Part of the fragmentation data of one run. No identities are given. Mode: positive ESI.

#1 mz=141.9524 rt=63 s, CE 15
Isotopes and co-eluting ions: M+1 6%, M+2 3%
Strong [15-100%]: 70.0327 / 98.9604
Weak [0-15%]: 56.9335

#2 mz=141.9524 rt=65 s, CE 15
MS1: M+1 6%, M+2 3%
Strong [15-100%]: 102.9477

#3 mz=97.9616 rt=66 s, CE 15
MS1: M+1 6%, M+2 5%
Strong [15-100%]: 50.3931 / 54.1672 / 63.8222 / 90.4638 / 91.1232

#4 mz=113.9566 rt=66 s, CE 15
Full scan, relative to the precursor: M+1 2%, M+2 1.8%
Strong [15-100%]: 73.6607 / 91.0489

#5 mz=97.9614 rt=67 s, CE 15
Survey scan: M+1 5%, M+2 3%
Strong [15-100%]: 97.2309

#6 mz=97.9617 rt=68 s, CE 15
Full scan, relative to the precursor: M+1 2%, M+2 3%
Strong [15-100%]: 51.5593 / 55.7189 / 57.1129 / 57.2691 / 62.0094 / 72.3044 / 74.4176 / 83.7359 / 85.4253 / 85.5688 / 86.5009

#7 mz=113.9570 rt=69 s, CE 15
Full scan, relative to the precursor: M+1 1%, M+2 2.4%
Strong [15-100%]: 67.6710

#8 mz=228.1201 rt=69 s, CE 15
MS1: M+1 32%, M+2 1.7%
Strong [15-100%]: 84.0713 / 128.9045 / 129.0606 / 144.0929 / 145.0943 / 145.0995 / 178.9658 / 228.1240
Weak [0-15%]: 133.9698

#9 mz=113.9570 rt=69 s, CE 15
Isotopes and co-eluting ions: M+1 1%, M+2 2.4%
Strong [15-100%]: 89.0302 / 113.9568

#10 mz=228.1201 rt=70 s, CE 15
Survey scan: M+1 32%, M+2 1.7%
Strong [15-100%]: 81.0157 / 87.0375 / 129.8900 / 130.0228 / 131.0776 / 144.0956 / 145.9489 / 161.1004 / 180.9161

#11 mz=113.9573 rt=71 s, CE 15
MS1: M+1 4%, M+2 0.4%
Strong [15-100%]: 63.8990 / 92.5235

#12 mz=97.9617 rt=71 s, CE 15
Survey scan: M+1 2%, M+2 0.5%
Strong [15-100%]: 62.9012 / 78.8687

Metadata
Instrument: Waters SYNAPT G2-S
